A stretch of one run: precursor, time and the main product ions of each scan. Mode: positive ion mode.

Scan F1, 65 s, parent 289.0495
(261.0547 100)
(279.0652 30)
(192.0331 12)
(215.0492 9)
(217.0648 7)
(174.0226 7)
(243.0440 6)
(220.0289 4)
(84.9599 4)
(233.0597 3)
(235.0748 3)
(206.0491 2)
(222.0438 2)
(207.0206 2)

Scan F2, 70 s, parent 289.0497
(261.0548 100)
(279.0654 33)
(192.0334 14)
(174.0230 8)
(217.0655 8)
(215.0495 7)
(243.0435 7)
(220.0281 4)
(235.0758 4)
(284.0703 3)

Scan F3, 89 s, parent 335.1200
(271.1077 100)
(243.1136 30)
(299.1018 20)
(257.0918 11)
(229.0971 11)
(215.1185 10)
(287.1017 10)
(317.1140 7)
(289.1175 6)
(245.0932 5)
(271.1363 5)
(259.1075 3)
(300.0849 3)
(206.9282 3)

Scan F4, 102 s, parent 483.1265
(419.1129 100)
(268.0492 39)
(437.1239 38)
(286.0597 15)
(256.0484 4)
(159.0267 4)
(389.0633 3)
(196.9841 3)
(402.8983 2)
(123.8702 2)
(347.0692 2)
(124.8903 2)
(254.0328 2)

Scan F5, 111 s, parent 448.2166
(163.0390 100)
(301.1754 41)
(343.1872 11)
(256.1544 7)
(307.0812 3)
(177.0545 3)
(145.0281 2)
(207.1372 2)
(85.0286 2)

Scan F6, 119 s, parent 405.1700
(405.1732 100)
(207.0650 11)
(208.0679 11)
(245.8771 3)
(387.1182 3)
(75.0186 3)
(75.8831 2)

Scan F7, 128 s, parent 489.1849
(489.1843 100)
(125.1074 45)
(365.0846 18)
(163.0397 2)
(82.0651 2)
(137.0952 2)
(308.9447 1)
(147.0443 1)
(455.6527 1)

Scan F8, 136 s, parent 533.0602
(403.0337 100)
(385.0233 58)
(415.0317 20)
(421.0435 12)
(505.0685 11)
(433.0437 10)
(445.0453 9)
(427.0333 9)
(397.0244 8)
(367.0109 7)
(487.0551 3)
(384.9750 2)

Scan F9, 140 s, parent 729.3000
(212.0916 100)
(194.0813 95)
(182.0812 36)
(156.0656 36)
(152.0703 24)
(343.1292 23)
(301.1167 22)
(206.0817 20)
(344.1131 17)
(311.1021 16)
(319.1285 15)
(146.0601 13)
(333.1431 9)
(138.0548 8)

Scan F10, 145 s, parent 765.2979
(234.0738 100)
(228.0630 21)
(391.1477 13)
(179.0553 9)
(765.2938 6)
(208.0576 3)
(322.0921 3)
(534.1827 3)
(733.2666 3)

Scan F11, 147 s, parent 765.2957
(234.0737 100)
(228.0632 27)
(179.0550 14)
(391.1458 11)
(733.2690 7)
(765.2935 5)
(248.0886 3)
(227.0540 3)
(460.1469 3)
(208.0585 2)
(322.0959 2)
(222.0744 2)

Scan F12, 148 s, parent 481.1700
(481.1664 100)
(157.0972 22)
(163.0392 17)
(215.0742 3)
(119.0040 2)
(139.0857 2)
(319.1145 2)
(430.6631 2)
(310.2505 2)
(265.9414 2)
(96.0658 2)
(200.9462 2)
(177.0552 2)

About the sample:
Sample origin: Cucumis melo (melon)
Acquired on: Q Exactive
Treatment: Pseudomonas chlororaphis 1606 alone
Material: leaves
Time: 5 days
Project: bacterized leaves
Accession: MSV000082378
